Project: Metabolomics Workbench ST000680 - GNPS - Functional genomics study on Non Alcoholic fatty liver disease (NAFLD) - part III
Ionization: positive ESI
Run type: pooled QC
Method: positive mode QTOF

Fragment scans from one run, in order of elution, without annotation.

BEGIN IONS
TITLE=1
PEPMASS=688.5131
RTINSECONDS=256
149.0213 21
150.0284 14
167.0327 11
280.1549 23
281.1667 12
391.2808 28
392.2913 41
393.2804 24
393.2967 12
688.5080 100
END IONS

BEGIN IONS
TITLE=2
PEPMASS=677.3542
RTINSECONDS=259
59.0619 6
145.1169 1
397.2941 1
399.2967 1
579.5320 6
615.1913 1
617.1821 4
647.3935 5
660.3946 1
677.3510 100
END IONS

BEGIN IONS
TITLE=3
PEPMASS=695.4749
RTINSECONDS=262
219.1737 33
579.5259 3
580.5418 95
639.3321 3
678.5020 7
695.4819 100
END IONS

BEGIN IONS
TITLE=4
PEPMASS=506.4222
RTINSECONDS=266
88.1127 100
149.0197 9
377.0977 22
377.1738 18
377.2023 15
433.2238 9
433.2589 29
471.2137 15
489.2955 10
489.3219 58
END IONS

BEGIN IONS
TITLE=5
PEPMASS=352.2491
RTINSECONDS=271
74.0975 100
149.0222 4
270.2773 23
274.9425 2
317.2349 11
352.2484 65
END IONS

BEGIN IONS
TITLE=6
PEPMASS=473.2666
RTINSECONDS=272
59.0622 14
147.0179 8
361.1053 10
361.2011 5
413.2583 28
414.2687 7
415.2973 6
417.1584 100
417.1952 5
473.2648 96
END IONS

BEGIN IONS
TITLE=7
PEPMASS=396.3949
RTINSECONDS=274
59.0623 90
102.1251 2
118.0875 3
121.0982 2
295.1890 7
338.3611 4
379.3211 10
396.3944 100
END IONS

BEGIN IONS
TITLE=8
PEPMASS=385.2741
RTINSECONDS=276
59.0619 4
105.0744 5
117.0743 4
159.1214 3
177.1296 3
324.9649 5
349.3613 3
367.3391 9
367.3742 18
385.2714 100
END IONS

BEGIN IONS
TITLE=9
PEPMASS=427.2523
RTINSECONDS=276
88.1139 3
162.9710 1
164.9826 11
179.0006 20
189.0752 1
195.0000 1
247.0638 9
261.0750 2
329.1408 7
427.2512 100
END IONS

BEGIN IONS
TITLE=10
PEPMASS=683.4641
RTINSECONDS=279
500.4420 8
510.1878 5
511.1898 10
566.2585 5
567.2547 13
622.3128 16
623.3185 100
624.4382 9
643.3018 4
683.4722 99
END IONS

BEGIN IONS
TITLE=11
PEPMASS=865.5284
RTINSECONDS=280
219.1787 15
245.0885 3
481.2401 6
505.2336 9
620.3107 3
662.2939 3
662.3138 3
848.4896 3
848.5203 6
865.5292 100
END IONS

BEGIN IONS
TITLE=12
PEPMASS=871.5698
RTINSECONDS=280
59.0626 9
251.1243 10
251.1713 20
603.2158 15
643.2836 100
773.5355 17
815.3992 18
END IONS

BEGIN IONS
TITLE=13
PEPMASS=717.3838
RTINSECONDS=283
96.9207 1
97.0761 25
184.0749 5
555.5096 2
576.4965 2
659.2711 1
663.4853 1
682.5010 3
715.1499 1
717.3773 100
END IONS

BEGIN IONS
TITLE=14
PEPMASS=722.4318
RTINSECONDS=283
102.1279 24
509.1813 7
565.2481 5
621.3095 93
722.4241 100
END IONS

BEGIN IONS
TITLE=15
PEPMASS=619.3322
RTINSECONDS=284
196.1748 8
478.4384 100
509.1759 26
619.3293 92
END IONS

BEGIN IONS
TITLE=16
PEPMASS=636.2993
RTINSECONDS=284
184.0721 27
495.4512 19
509.1887 17
565.2494 27
619.2977 14
619.3223 14
621.3136 100
END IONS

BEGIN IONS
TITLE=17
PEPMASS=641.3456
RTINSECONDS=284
455.1310 3
456.1310 2
510.1904 2
511.1935 10
512.1964 14
567.2549 7
568.2571 14
623.3199 7
624.3227 100
641.3514 23
END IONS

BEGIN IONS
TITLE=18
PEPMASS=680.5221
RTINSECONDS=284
59.0631 40
184.0728 4
335.1782 4
453.1296 5
509.1844 21
565.2483 18
621.3128 100
622.3158 5
678.2134 5
680.5258 5
END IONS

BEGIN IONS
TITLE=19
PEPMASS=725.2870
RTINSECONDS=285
184.0723 3
622.3175 4
623.3228 4
624.3240 7
643.2962 100
684.2386 10
725.2938 43
END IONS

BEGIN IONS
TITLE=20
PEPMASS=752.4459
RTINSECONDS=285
86.0965 2
132.1159 3
132.1380 44
184.0744 7
185.0775 2
186.0765 1
478.3276 3
611.4631 1
734.5377 2
752.4428 100
END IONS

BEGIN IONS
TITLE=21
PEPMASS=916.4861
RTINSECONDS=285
509.1861 6
565.2479 10
621.3104 100
638.3379 50
916.4945 10
END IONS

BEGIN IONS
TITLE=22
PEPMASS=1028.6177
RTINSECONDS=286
391.2853 3
509.1818 6
565.2468 6
621.3122 100
638.3389 48
1028.6139 29
END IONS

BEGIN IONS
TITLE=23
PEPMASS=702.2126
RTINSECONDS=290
184.0731 14
223.0627 9
281.0516 10
341.0169 15
355.0700 36
371.1008 38
429.0881 27
445.1212 29
667.1804 12
702.2161 100
END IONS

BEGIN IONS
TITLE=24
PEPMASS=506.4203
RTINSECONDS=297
88.1125 53
433.2780 3
489.3076 21
489.4043 2
506.4185 100
END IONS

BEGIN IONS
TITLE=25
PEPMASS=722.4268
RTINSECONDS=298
101.1098 1
102.1266 11
184.0732 3
184.0806 2
433.1487 1
565.2378 3
621.3010 5
621.3246 4
705.4735 4
722.4282 100
END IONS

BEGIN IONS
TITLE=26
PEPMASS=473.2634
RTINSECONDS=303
57.0700 1
59.0627 15
147.0227 2
413.2603 15
413.2744 7
414.2592 4
417.1484 2
417.2190 3
456.3936 2
473.2677 100
END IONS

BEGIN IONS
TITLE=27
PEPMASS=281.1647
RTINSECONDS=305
121.0280 6
123.0347 5
149.0238 56
150.0258 77
151.0287 100
151.1065 3
205.0854 8
206.0888 12
207.0939 18
281.1636 33
END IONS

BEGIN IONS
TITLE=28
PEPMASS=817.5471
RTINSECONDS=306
219.1743 14
470.2303 6
526.2897 7
576.2750 6
632.3351 8
688.3912 34
744.4581 20
800.5087 6
800.5469 5
817.5494 100
END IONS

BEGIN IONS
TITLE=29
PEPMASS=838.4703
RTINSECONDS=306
337.2758 4
339.2910 100
385.2756 77
387.2884 2
649.5228 5
780.5337 4
803.5227 12
821.5360 52
END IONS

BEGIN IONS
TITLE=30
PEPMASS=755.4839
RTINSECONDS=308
184.0651 4
184.0750 16
185.0694 5
268.9854 5
365.1382 6
514.4648 8
638.4629 18
638.4985 8
697.5227 100
697.5915 6
END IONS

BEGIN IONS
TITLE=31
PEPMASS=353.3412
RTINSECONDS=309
59.0599 7
69.0717 61
74.0987 28
75.1011 22
87.1046 6
227.1462 14
252.1422 5
270.1330 16
285.2821 100
END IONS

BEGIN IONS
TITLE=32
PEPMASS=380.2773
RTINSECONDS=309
102.1272 100
149.0207 2
279.1611 4
380.2813 20
END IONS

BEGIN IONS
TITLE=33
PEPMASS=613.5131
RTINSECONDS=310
59.0630 45
301.1342 34
335.1226 100
413.2728 20
END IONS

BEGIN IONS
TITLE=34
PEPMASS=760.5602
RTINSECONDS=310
184.0728 12
601.5125 3
619.5336 6
700.4933 10
700.5190 4
702.5046 100
742.5297 3
760.5597 69
END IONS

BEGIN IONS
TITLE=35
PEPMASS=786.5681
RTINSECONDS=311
184.0722 17
701.4915 3
701.5215 2
728.5240 100
768.5499 9
786.5721 68
END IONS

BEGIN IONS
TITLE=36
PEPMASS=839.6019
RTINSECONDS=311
339.2888 100
340.2924 85
385.2740 56
386.2773 68
650.5199 7
786.5173 4
804.5262 21
822.5369 71
END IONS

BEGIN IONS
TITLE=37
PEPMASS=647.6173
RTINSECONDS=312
268.2617 1
294.2867 1
296.3003 1
647.6210 100
END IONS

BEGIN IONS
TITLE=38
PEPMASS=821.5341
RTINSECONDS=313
219.1768 6
339.2898 48
385.2768 20
723.5461 7
748.4772 7
762.4719 4
786.5149 5
803.5270 11
804.5219 9
821.5392 100
END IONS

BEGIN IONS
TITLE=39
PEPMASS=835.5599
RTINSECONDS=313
184.0750 2
219.1737 6
308.1245 4
364.1879 11
526.2887 7
582.3566 7
744.4608 3
775.4611 2
777.5862 26
835.5546 100
END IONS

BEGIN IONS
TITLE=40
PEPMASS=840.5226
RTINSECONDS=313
339.2871 27
340.2914 31
341.2985 13
385.2745 12
386.2750 12
387.2781 8
787.5179 6
805.5326 12
823.5399 26
840.5153 100
END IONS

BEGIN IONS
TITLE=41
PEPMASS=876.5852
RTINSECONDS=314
59.0623 1
311.2500 1
339.2879 1
377.3000 3
385.2744 3
577.5015 1
599.5032 39
841.5367 1
859.5356 12
876.5838 100
END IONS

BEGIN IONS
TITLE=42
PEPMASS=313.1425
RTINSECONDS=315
65.0395 4
71.0893 3
91.0553 67
121.0287 4
149.0220 100
170.1132 6
205.0840 42
239.0789 11
255.1340 4
255.1622 10
END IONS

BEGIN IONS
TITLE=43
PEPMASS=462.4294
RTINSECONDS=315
71.0628 18
95.0868 10
164.1064 23
277.1159 10
341.0098 20
409.3867 16
427.4146 12
429.0844 24
445.1349 66
462.4265 100
END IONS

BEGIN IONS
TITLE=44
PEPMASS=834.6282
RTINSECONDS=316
184.0743 12
219.1794 4
220.1765 4
522.3497 4
649.5212 13
761.4533 5
771.5236 5
776.5863 100
790.4940 5
817.5182 4
END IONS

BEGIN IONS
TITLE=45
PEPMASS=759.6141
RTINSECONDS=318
184.0722 25
363.2933 5
364.2959 6
573.4904 3
574.4916 6
600.5121 5
618.5181 15
640.4669 3
699.5405 11
701.5593 100
END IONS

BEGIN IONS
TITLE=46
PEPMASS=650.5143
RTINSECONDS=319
59.0652 3
184.0744 17
301.1401 2
340.3546 4
340.3755 2
465.3011 1
511.3275 4
650.5134 100
END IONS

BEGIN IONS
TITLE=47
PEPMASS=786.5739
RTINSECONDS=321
184.0727 14
601.5092 5
627.5317 3
645.5447 8
728.5232 100
786.5698 75
END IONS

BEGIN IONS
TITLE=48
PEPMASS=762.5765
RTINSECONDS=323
184.0728 13
704.5217 100
762.5740 31
END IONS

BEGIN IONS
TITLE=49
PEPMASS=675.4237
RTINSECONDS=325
184.0725 16
534.4517 2
534.4702 1
657.5300 1
675.4233 100
END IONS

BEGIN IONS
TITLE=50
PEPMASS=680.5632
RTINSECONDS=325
59.0617 1
184.0710 16
185.0757 7
186.0783 6
187.0804 1
439.2152 1
495.2718 2
607.3876 2
663.4528 12
680.5640 100
END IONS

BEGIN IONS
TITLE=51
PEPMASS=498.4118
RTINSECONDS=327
137.0983 3
165.0908 57
183.1010 2
193.0862 21
211.0962 28
372.9662 6
463.3804 100
498.4140 47
END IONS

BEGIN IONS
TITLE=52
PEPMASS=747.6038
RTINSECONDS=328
184.0729 18
301.1400 4
469.3246 2
575.5015 7
689.5588 100
747.6078 17
END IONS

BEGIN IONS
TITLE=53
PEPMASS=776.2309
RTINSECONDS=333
281.0501 11
341.0196 9
355.0709 21
371.1017 27
429.0893 13
445.1206 15
503.1097 9
730.5379 19
741.2034 13
776.2338 100
END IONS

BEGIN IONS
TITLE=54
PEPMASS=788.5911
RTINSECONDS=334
184.0730 13
730.5400 100
788.5923 25
END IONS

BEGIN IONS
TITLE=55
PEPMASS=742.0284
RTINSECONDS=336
184.0731 35
476.3102 5
547.4727 4
569.4460 10
570.4659 5
693.4330 8
694.4449 10
730.5412 100
731.5410 93
742.0266 28
END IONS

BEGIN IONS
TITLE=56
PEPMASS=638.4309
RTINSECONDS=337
88.1131 12
241.1877 4
279.1153 3
335.1649 4
453.1292 5
509.1903 33
523.4517 8
565.2515 24
621.3084 100
638.4379 61
END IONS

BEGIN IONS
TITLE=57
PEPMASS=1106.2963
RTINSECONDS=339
184.0665 9
569.4575 14
693.4364 7
718.5354 9
730.5369 86
730.5865 9
731.5500 12
752.5200 100
754.5250 6
1106.2821 98
END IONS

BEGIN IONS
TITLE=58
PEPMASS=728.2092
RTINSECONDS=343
184.0739 100
219.1748 7
542.4915 11
666.4744 19
669.4524 7
693.4417 9
703.5757 36
718.5424 11
720.5475 11
725.5569 70
END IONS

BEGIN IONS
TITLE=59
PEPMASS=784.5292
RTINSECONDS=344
184.0725 75
185.0780 15
186.0753 13
219.1742 27
599.5040 86
601.5204 13
625.5164 25
643.5099 100
741.4479 21
766.5348 57
END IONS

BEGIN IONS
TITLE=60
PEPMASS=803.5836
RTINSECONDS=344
184.0744 10
219.1739 100
220.1777 72
221.1804 16
413.2663 5
619.4748 7
620.4716 52
744.4649 46
745.5515 7
786.5321 44
END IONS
